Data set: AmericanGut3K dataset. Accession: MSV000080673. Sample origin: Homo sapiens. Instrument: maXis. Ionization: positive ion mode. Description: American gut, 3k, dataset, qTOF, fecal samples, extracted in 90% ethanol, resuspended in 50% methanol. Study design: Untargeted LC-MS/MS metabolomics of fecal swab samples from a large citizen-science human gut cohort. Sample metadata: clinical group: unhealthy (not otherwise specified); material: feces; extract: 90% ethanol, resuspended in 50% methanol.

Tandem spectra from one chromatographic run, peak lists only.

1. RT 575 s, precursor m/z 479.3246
98.9829,423 116.9964,81 124.9378,86 165.0555,31 190.0200,35 228.2354,33 247.2234,36 267.1697,137 277.1804,37 285.2968,32 311.1331,68 313.2219,35 352.2556,40 432.3477,45 435.3639,50 436.3626,109 476.3607,32 479.3257,999

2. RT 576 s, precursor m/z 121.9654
83.0606,46 103.9634,106 121.9650,999

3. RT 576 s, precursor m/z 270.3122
85.1004,59 109.0981,44 143.1024,89 185.9915,53 230.1391,159 266.8230,40 270.3143,999

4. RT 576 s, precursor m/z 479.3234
85.1030,47 98.9844,287 124.9387,40 220.2102,29 232.0801,31 267.1776,45 268.1763,33 285.2956,32 311.1350,77 337.2730,27 431.3440,26 432.3428,38 435.3621,136 461.2737,29 465.3846,70 476.2947,32 477.7953,33 479.3255,999

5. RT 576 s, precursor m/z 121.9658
83.0570,71 121.9655,999

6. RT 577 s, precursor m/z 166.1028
83.0595,131 84.0430,148 107.0606,78 123.0897,142 124.0875,999 125.0692,75 125.0904,140 142.9655,64

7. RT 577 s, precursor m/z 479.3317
98.9830,999 124.9378,184 131.0309,50 132.9870,100 133.0883,73 267.1870,112 303.1713,70 311.1376,84 312.1170,75 366.7441,106 398.3258,64 435.3658,170 436.4055,103 476.2993,45 477.4312,98

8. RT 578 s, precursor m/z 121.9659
82.0653,52 121.9653,999

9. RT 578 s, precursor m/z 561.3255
124.0867,86 126.0662,198 145.0788,93 282.2772,44 299.3281,73 310.3121,157 405.1695,51 423.1089,44 478.9888,42 501.3926,59 516.3519,42 519.0148,61 558.4849,78 558.5834,64 559.3839,637 559.4481,69 559.5384,147 561.3224,999

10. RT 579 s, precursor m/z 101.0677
100.0756,124 100.1136,50 101.0699,999 101.1086,54

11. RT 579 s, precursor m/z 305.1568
78.0193,113 190.0173,45 212.2393,59 215.1775,76 221.1060,48 305.1595,999

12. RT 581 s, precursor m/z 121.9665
77.8846,56 82.0655,74 121.9655,999

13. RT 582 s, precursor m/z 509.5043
85.1005,85 153.1236,52 191.1772,48 199.2034,43 227.2052,88 253.2638,158 254.2504,460 265.2530,63 271.2748,116 281.3005,165 281.9081,49 282.2784,372 283.2662,83 299.3056,109 300.3116,76 310.3052,89 507.3107,64 509.5070,999

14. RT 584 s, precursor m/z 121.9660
98.9482,59 107.0573,55 121.9664,999

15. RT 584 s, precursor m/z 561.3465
90.9759,157 97.1006,80 124.0887,114 125.0799,65 126.0721,117 189.1597,62 199.1690,77 228.1961,82 255.2242,87 256.2352,132 282.2770,137 308.2990,67 310.3066,328 479.3150,80 515.3167,214 558.3948,65 559.3816,999 559.5135,333

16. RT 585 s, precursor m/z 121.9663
80.9383,29 121.9646,999

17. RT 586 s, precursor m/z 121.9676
121.9656,999 122.0665,73 122.0949,187

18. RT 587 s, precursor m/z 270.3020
85.1050,999 201.1099,999 228.1521,833 242.0975,666

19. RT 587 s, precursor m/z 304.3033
212.2364,587 219.1747,250 246.0966,287 262.1859,312 302.3373,250 304.2994,999

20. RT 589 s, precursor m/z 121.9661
93.0581,48 105.1383,71 121.9659,999

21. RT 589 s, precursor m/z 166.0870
83.0646,100 84.0410,35 121.0766,104 124.0863,999 125.0891,80 148.0813,59 149.0829,110 150.0422,45

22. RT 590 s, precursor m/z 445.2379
152.0777,66 232.9019,66 277.9109,66 442.3922,57 443.2943,470 443.3308,740 445.2442,999

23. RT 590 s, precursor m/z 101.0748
100.0760,133 101.0695,999

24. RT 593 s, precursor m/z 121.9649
80.9421,38 82.0630,27 98.9496,21 121.9664,999

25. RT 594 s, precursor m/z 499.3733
98.9810,70 133.0231,385 156.1647,83 163.0950,72 203.1301,106 215.1481,52 312.1835,65 411.3141,75 443.3286,62 451.3515,49 457.2775,49 457.3483,178 496.8273,59 497.2226,72 497.2851,124 497.5808,54 497.8178,77 499.3715,999

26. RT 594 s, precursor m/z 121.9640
80.0488,52 121.9664,999

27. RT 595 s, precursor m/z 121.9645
103.9535,32 121.9656,999

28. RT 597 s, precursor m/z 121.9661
84.2344,37 121.9659,999

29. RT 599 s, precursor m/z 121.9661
97.9680,17 103.9512,14 121.9663,999

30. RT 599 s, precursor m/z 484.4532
82.9437,53 135.1181,50 283.1725,50 315.3030,48 414.9729,43 437.3578,79 440.6518,48 466.4411,67 467.4065,55 479.5832,77 481.4322,62 482.3310,46 482.4045,101 484.4536,999

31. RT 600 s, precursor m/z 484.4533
107.0735,82 112.9756,53 122.0972,66 136.1182,48 162.1215,66 285.1374,56 303.0449,53 313.2429,80 318.3026,56 363.7295,45 436.2587,53 445.3783,61 466.4475,82 467.4281,112 481.4478,157 482.2508,48 482.3654,50 484.4564,999

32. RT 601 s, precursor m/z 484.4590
122.9840,48 161.0195,52 208.1841,43 312.1368,38 343.3295,55 356.1960,74 420.7867,43 444.9715,57 444.9991,45 445.9974,60 466.4480,52 467.4256,52 481.3231,48 482.2758,52 482.3105,57 484.4528,999

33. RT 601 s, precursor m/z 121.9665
83.0606,34 107.0596,37 121.9656,999

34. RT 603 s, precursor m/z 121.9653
80.9376,34 121.9662,999

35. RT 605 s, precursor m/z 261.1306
126.0255,999 132.0577,999 189.0931,749 206.1128,843 217.0486,843

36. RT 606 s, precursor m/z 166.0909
83.0578,85 124.0867,999 125.0788,235 148.0900,59

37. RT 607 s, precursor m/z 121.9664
121.0753,28 121.9658,999 122.0717,25

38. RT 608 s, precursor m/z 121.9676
108.9446,17 121.9654,999

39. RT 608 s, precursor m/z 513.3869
123.0527,536 205.1915,512 281.2962,487 375.0725,999 380.9787,683 425.3454,731 444.2714,512 460.1693,536 469.3427,439 510.4041,609 511.4171,463 511.4654,755

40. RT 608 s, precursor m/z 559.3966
83.0846,551 175.9647,500 251.0858,568 283.2499,500 294.9711,413 325.1315,586 345.0387,396 404.3249,448 458.2906,500 513.3857,413 515.3101,999 516.3295,551 523.7072,500 556.4321,620 557.3470,534 557.4463,568 557.4830,568 557.5338,603

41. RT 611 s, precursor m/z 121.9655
75.9722,15 103.9548,10 121.9666,999

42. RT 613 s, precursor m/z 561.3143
158.9655,54 226.9561,61 233.0260,54 264.2684,52 283.1423,72 299.2906,57 310.3119,57 346.0770,50 399.1717,52 442.8242,52 473.2655,61 479.3159,104 515.3243,93 516.3169,90 559.2620,57 559.3129,57 559.3790,999 559.5138,142

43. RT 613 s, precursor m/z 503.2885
168.0369,131 211.0241,55 230.9828,61 299.1406,70 326.0087,103 365.1992,58 369.1575,85 372.9701,82 437.1943,67 457.2688,258 458.2734,58 460.0251,61 460.2932,64 465.0138,70 500.4765,73 501.3278,64 501.3807,243 503.2819,999

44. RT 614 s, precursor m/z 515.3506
104.9919,166 128.1060,80 158.9611,56 280.1963,53 314.0905,68 355.1755,56 368.1658,86 371.1653,74 399.1490,53 438.2944,86 448.9556,50 467.3382,56 469.3155,47 471.2925,68 474.9920,56 513.3898,290 515.3535,999

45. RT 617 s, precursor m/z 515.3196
133.0858,774 255.0362,799 258.2191,400 292.8638,400 327.9508,524 343.2249,624 349.1855,774 350.0259,450 450.9890,724 457.3363,999 471.7688,549 497.3604,574

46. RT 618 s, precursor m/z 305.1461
151.0065,577 155.9644,577 168.0381,400 170.0324,488 190.0152,577 212.2351,666 236.9926,422 244.1410,400 258.0027,599 263.1734,511 303.1385,999 303.2747,821

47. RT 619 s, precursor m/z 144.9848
121.9655,999 123.9647,25 131.9619,104 144.9821,286

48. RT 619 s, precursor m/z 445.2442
166.0972,63 172.1129,85 216.9988,112 231.1278,75 397.8159,69 443.0149,60 443.2019,60 443.3040,263 443.3267,338 445.2447,999

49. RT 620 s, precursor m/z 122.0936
83.0604,999 103.9559,851

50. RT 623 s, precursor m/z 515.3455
158.9725,633 233.0233,414 269.1171,561 415.2227,512 448.9839,585 451.0032,512 459.2246,390 467.8576,390 471.8518,999 496.4811,439 498.2548,512 500.9873,463 508.0792,390 512.3813,609 513.4974,853

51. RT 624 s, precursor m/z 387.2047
158.9672,62 216.9202,71 305.1648,106 317.1881,53 322.2377,76 327.3112,62 341.1931,273 385.2574,241 385.2896,256 387.2016,999

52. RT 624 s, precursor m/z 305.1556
87.9778,59 91.0535,98 104.0037,76 168.0394,174 169.0418,53 190.0203,45 191.0256,45 212.2400,146 229.1940,59 235.9365,45 258.0096,62 303.1271,45 303.1529,119 305.1562,999

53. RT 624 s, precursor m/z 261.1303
90.9755,50 91.9772,47 158.9605,45 216.1271,97 220.1015,45 261.1325,999

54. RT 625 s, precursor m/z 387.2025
87.9749,49 133.0833,49 174.1124,49 217.0915,70 250.9584,49 318.9966,39 339.2527,51 341.2045,139 385.2554,234 387.1982,999

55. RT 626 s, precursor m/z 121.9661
121.9656,999 122.0721,37 122.0933,128

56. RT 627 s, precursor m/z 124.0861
83.0592,9 124.0871,999

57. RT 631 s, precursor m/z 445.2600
117.0729,207 277.2695,162 283.1467,198 284.2863,234 341.2009,333 399.2408,162 400.2423,162 443.3003,909 443.3312,999

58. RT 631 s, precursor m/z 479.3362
98.9838,573 237.1523,280 261.0640,373 299.2049,426 300.1956,360 311.1367,999 317.1363,240 332.0929,293 420.2501,266 421.2137,280 476.5039,240 477.2491,213 477.3638,306
